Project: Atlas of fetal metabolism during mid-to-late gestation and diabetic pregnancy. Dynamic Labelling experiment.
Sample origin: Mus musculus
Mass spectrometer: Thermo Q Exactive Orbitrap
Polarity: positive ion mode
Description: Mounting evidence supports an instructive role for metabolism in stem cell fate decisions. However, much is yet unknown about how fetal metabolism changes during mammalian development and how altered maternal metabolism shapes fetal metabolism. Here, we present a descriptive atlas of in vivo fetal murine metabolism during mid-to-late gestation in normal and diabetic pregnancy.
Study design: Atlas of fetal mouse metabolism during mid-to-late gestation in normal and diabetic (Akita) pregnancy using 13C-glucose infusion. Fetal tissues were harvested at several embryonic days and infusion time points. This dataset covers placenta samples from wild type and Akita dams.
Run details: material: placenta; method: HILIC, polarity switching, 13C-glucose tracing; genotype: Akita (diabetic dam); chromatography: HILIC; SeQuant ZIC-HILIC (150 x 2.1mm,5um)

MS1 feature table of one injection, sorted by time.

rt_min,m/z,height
6.81,131.0468,5.5e4
6.81,112.8957,5.2e4
6.81,114.0549,5.1e4
6.81,85.0480,4.9e4
6.81,252.1432,3.3e4
6.81,262.9410,3.1e4
6.81,151.0472,2.6e4
6.81,152.0314,2.0e4
6.81,240.1416,7.1e3
6.86,168.0320,6.8e4
6.86,542.0662,6.6e4
6.86,386.0435,6.4e4
6.86,310.0554,5.8e4
6.86,740.0245,5.5e4
6.86,93.0652,5.0e4
6.86,332.0491,4.5e4
6.86,219.0967,4.2e4
6.86,174.0868,4.0e4
6.86,686.0949,3.9e4
6.86,524.0555,3.9e4
6.86,73.7898,3.4e4
6.86,156.0416,3.4e4
6.86,428.0347,2.8e4
6.86,439.9738,2.3e4
6.86,401.2123,2.1e4
6.86,158.1170,1.7e4
6.86,215.0936,1.7e4
6.86,142.0859,1.3e4
6.86,106.0863,1.2e4
6.86,230.2469,6.4e3
6.91,88.0760,7.9e4
6.91,247.1390,7.2e4
6.91,92.0167,5.9e4
6.91,209.0679,5.5e4
6.91,348.0111,3.9e4
6.91,219.1332,2.2e4
6.91,383.2158,2.1e4
6.91,241.1537,1.8e4
6.91,130.0579,1.7e4
6.91,113.1091,1.1e4
6.96,308.0889,7.0e4
6.96,190.0703,3.6e4
6.96,112.0228,2.4e4
6.96,225.0458,1.9e4
7.01,361.0856,5.5e4
7.01,98.9830,4.4e4
7.01,283.1087,3.5e4
7.01,231.1441,3.1e4
7.01,71.0720,2.8e4
7.01,313.1422,2.8e4
7.06,245.9530,7.9e4
7.06,473.1174,6.2e4
7.06,214.9474,6.1e4
7.06,262.1018,4.2e4
7.06,86.0954,3.9e4
7.06,128.0703,2.8e4
7.06,445.1605,2.6e4
7.11,507.1514,7.8e4
7.11,132.1977,5.4e4
7.11,130.1589,3.2e4
7.11,74.0155,2.8e4
7.11,940.9786,2.6e4
7.16,136.0475,7.9e4
7.16,72.0556,7.6e4
7.16,87.0789,6.9e4
7.16,152.0214,6.7e4
7.16,154.0580,6.6e4
7.16,207.9878,5.3e4
7.16,203.0518,3.3e4
7.16,98.9834,3.3e4
7.16,336.0855,2.1e4
7.21,290.0323,6.9e4
7.21,249.1072,3.8e4
7.26,459.1825,8.2e4
7.26,164.9877,7.2e4
7.26,471.1020,3.1e4
7.31,217.1288,6.6e4
7.31,330.1379,6.0e4
7.31,413.1597,6.0e4
7.31,295.1013,4.4e4
7.31,287.0086,4.1e4
7.31,278.0791,2.1e4
7.37,144.0651,8.3e4
7.37,203.0477,7.2e4
7.37,74.0241,6.3e4
7.37,189.1227,6.2e4
7.37,228.0738,6.0e4
7.37,173.0916,4.9e4
7.37,242.0893,3.7e4
7.37,274.0671,2.5e4
7.37,287.9035,1.3e4
7.37,157.0603,1.1e4
7.37,114.1187,1.0e4
7.42,198.0519,7.3e4
7.42,259.9840,6.2e4
7.42,291.9736,5.8e4
7.42,483.1090,5.2e4
7.42,412.1113,4.5e4
7.42,212.1031,2.6e4
7.42,425.0427,2.5e4
7.42,275.9997,2.4e4
7.42,192.0239,2.3e4
7.42,184.0558,2.3e4
7.42,157.0797,2.2e4
7.42,181.9612,1.8e4
7.42,141.1131,1.7e4
7.42,345.1041,1.4e4
7.42,113.1091,1.1e4
7.42,164.9535,9.6e3
7.42,261.9823,8.8e3
7.42,271.1024,8.3e3
7.42,101.0711,7.3e3
7.42,155.0698,6.5e3
7.47,238.0442,6.6e4
7.47,147.0891,1.8e4
7.47,128.0816,1.4e4
7.47,200.8931,1.1e4
7.47,790.9531,9.9e3
7.52,112.9998,5.6e4
7.52,243.9799,4.1e4
7.52,160.9665,3.8e4
7.52,313.0074,3.5e4
7.52,384.1133,3.5e4
7.52,138.9191,2.9e4
7.52,297.0334,2.8e4
7.52,198.9221,2.7e4
7.52,200.9112,2.4e4
7.52,790.8758,1.3e4
7.52,112.0757,8.2e3
7.52,358.1052,8.0e3
7.58,88.0760,8.2e4
7.58,367.1378,8.0e4
7.58,195.0420,7.8e4
7.58,433.1151,6.9e4
7.58,76.0397,6.7e4
7.58,244.0101,5.7e4
7.58,395.1595,5.4e4
7.58,461.1367,5.3e4
7.58,86.0967,5.2e4
7.58,100.0217,4.8e4
7.58,212.0834,3.6e4
7.58,148.0224,3.1e4
7.58,146.9815,3.1e4
7.58,106.0864,3.0e4
7.58,178.1222,2.4e4
7.58,284.0025,2.0e4
7.58,405.0932,1.8e4
7.58,253.0510,1.8e4
7.58,299.9762,1.7e4
7.58,425.1064,1.5e4
7.58,250.0366,1.3e4
7.58,184.9370,1.3e4
7.58,389.1192,1.2e4
7.58,158.0807,1.2e4
7.58,186.2212,1.0e4
7.58,365.9477,7.7e3
7.58,324.0441,7.6e3
7.58,420.3174,5.6e3
7.63,178.0080,3.7e4
7.63,335.0624,3.4e4
7.63,228.0363,2.8e4
7.63,300.0051,2.6e4
7.63,133.0605,2.5e4
7.63,215.9640,2.3e4
7.63,338.1807,2.2e4
7.63,417.1409,1.8e4
7.63,184.0486,1.6e4
7.63,790.5665,1.4e4
7.63,284.0313,1.1e4
7.63,167.1540,1.1e4
7.63,112.8957,8.8e3
7.63,175.0898,6.8e3
7.63,124.0391,6.6e3
7.68,173.0205,6.2e4
7.68,101.0598,6.2e4
7.68,374.0943,5.1e4
7.68,205.0813,3.3e4
7.68,238.0912,3.1e4
7.68,358.1204,2.1e4
7.68,198.0364,1.7e4
7.68,164.0911,1.6e4
7.68,482.1958,1.4e4
7.68,212.0803,1.3e4
7.68,131.0812,1.3e4
7.68,310.1121,1.2e4
7.68,168.9630,8.1e3
7.68,268.0286,7.7e3
7.74,276.0468,2.2e4
7.74,260.0728,1.8e4
7.74,266.8647,1.7e4
7.74,161.1281,1.4e4
7.74,140.0104,1.3e4
7.74,272.1707,1.3e4
7.74,280.2625,8.2e3
7.74,228.0058,7.6e3
7.74,141.0654,6.7e3
7.79,205.9991,4.8e4
7.79,115.0866,3.1e4
7.79,582.0581,2.4e4
7.79,114.0549,2.2e4
7.79,790.7213,1.9e4
7.79,170.0390,1.7e4
7.79,361.1816,1.6e4
7.79,250.8910,1.3e4
7.79,184.9193,1.3e4
7.79,417.0855,1.2e4
7.79,146.9252,1.2e4
7.79,255.0635,1.1e4
7.79,130.0973,1.0e4
7.79,598.0317,9.0e3
7.79,158.1647,7.9e3
7.79,176.0659,7.8e3
7.79,249.0625,5.5e3
7.79,143.0811,4.9e3
7.85,128.9533,7.2e4
7.85,511.0946,6.7e4
7.85,190.0251,4.1e4
7.85,191.0657,2.7e4
7.85,135.0220,2.5e4
7.85,527.0683,2.5e4
7.85,264.0387,2.4e4
7.85,533.0763,2.3e4
7.85,203.1131,2.0e4
7.85,175.1074,1.8e4
7.85,378.0696,1.8e4
7.85,363.1351,1.8e4
7.85,116.1434,1.6e4
7.85,308.0629,1.5e4
7.85,549.0504,1.4e4
7.85,270.0995,1.4e4
7.85,360.0592,1.4e4
7.85,145.0604,1.4e4
7.85,431.0710,1.3e4
7.85,87.0794,1.2e4
7.85,250.0393,7.8e3
7.85,234.9170,6.5e3
7.85,335.1950,5.5e3
7.85,117.0910,4.8e3
7.91,119.0580,8.3e4
7.91,278.1238,5.0e4
7.91,362.9973,4.8e4
7.91,369.0055,4.5e4
7.91,384.9793,3.3e4
7.91,282.1172,3.1e4
7.91,100.0507,2.9e4
7.91,214.0138,2.9e4
7.91,227.0652,2.3e4
7.91,284.0520,2.1e4
7.91,320.0729,1.9e4
7.91,314.0734,1.6e4
7.91,445.1629,1.5e4
7.91,245.0604,1.3e4
7.91,113.0345,1.3e4
7.91,195.0048,1.2e4
7.91,260.0519,1.1e4
7.91,450.1259,8.5e3
7.91,317.0623,8.4e3
7.91,374.1195,7.3e3
7.91,299.0516,7.0e3
7.91,96.0891,7.0e3
7.91,187.1071,4.5e3
7.96,246.1552,7.1e4
7.96,216.0137,6.0e4
7.96,118.0570,4.5e4
7.96,118.0644,3.7e4
7.96,134.0808,3.2e4
7.96,152.0217,2.7e4
7.96,136.0478,2.4e4
7.96,234.0242,2.4e4
7.96,189.0975,2.3e4
7.96,237.9958,2.0e4
7.96,263.0729,1.7e4
7.96,546.2003,1.6e4
7.96,269.0759,1.5e4
7.96,98.0602,1.4e4
7.96,194.0319,1.1e4
7.96,171.0048,9.9e3
8.02,457.1667,7.7e4
8.02,652.0498,6.2e4
8.02,209.0681,6.1e4
8.02,584.1564,5.1e4
8.02,405.0078,5.0e4
8.02,168.0651,4.8e4
8.02,646.0422,4.2e4
8.02,229.0872,3.1e4
8.02,668.0239,2.8e4
8.02,123.0439,2.4e4
8.02,306.0471,1.9e4
8.02,426.9890,1.6e4
8.02,422.0340,1.2e4
8.02,572.0652,1.1e4
8.02,212.0324,7.8e3
8.08,144.0651,6.7e4
8.08,235.0914,4.4e4
8.08,239.0307,4.2e4
8.08,145.0491,3.2e4
8.08,637.1340,3.0e4
8.08,284.1706,3.0e4
8.08,193.0941,2.9e4
8.08,576.1910,2.5e4
8.08,223.9452,2.3e4
8.08,126.0548,2.3e4
8.08,330.0572,1.4e4
8.08,273.0473,1.3e4
8.08,257.0412,1.2e4
8.08,257.0733,9.4e3
8.08,246.0786,8.0e3
8.08,124.0391,6.6e3
8.08,84.0811,5.4e3
8.08,211.1687,5.3e3
8.13,325.1116,7.7e4
8.13,749.1048,5.7e4
8.13,248.1595,4.2e4
8.13,172.0712,3.9e4
8.13,164.0735,3.9e4
8.13,207.9716,3.6e4
8.13,217.0810,3.0e4
8.13,771.0859,2.9e4
8.13,293.0832,2.7e4
8.13,163.0599,2.1e4
8.13,146.1647,1.5e4
8.13,85.0288,1.5e4
8.13,342.1379,1.3e4
8.13,272.0871,1.1e4
8.13,300.0581,1.1e4
8.13,241.9849,8.7e3
8.19,276.1654,4.5e4
8.19,182.0572,4.2e4
8.19,201.9637,3.8e4
8.19,231.0256,3.1e4
8.19,348.9899,2.7e4
8.19,133.0493,1.8e4
8.19,180.0865,1.5e4
8.19,506.1227,1.5e4
8.19,115.0389,1.3e4
8.19,342.9819,1.2e4
8.19,364.9928,1.1e4
8.19,181.9797,8.7e3
8.25,569.0534,7.6e4
8.25,327.0079,7.4e4
8.25,450.0166,6.9e4
8.25,298.0957,6.0e4
8.25,424.0627,5.8e4
8.25,446.0445,4.8e4
8.25,130.1588,4.8e4
8.25,205.0345,4.1e4
8.25,161.9922,3.3e4
8.25,468.0265,2.7e4
8.25,732.4570,2.3e4
8.25,221.0762,2.2e4
8.25,587.0629,2.1e4
8.25,591.0350,1.9e4
8.25,212.1081,1.9e4
8.25,343.0108,1.9e4
8.25,565.0815,1.6e4
8.25,710.0726,1.4e4
8.25,143.0232,1.4e4
8.25,484.1405,1.3e4
8.25,420.1616,1.3e4
8.25,375.0945,1.3e4
8.25,976.1632,1.2e4
8.25,264.0889,1.2e4
8.25,290.1445,1.1e4
8.25,488.0002,1.1e4
8.25,465.9906,9.3e3
8.25,167.9793,8.8e3
8.25,212.0608,7.6e3
8.25,471.9979,7.3e3
8.25,113.1185,6.9e3
8.25,191.0528,4.7e3
8.25,198.1232,4.7e3
8.30,212.1051,5.2e4
8.30,262.1023,3.9e4
8.30,220.0029,3.8e4
8.30,148.0712,3.3e4
8.30,212.1028,3.2e4
8.30,320.2168,2.9e4
8.30,798.7708,2.7e4
8.30,223.0737,2.4e4
8.30,245.0735,2.1e4
8.30,799.1361,2.0e4
8.30,976.2781,2.0e4
8.30,878.7493,2.0e4
8.30,559.1557,1.8e4
8.30,262.1383,1.7e4
8.30,878.6482,1.7e4
8.30,732.2063,1.7e4
8.30,230.1858,1.4e4
8.30,304.1601,1.2e4
8.30,469.1037,1.1e4
8.30,422.2227,1.1e4
8.30,205.0814,9.7e3
8.30,133.0605,9.7e3
8.30,349.0721,7.7e3
8.30,244.0920,7.5e3
8.30,212.1267,7.3e3
8.30,799.4085,6.9e3
8.30,226.1066,4.5e3
8.30,181.1217,4.5e3
8.36,335.0722,7.4e4
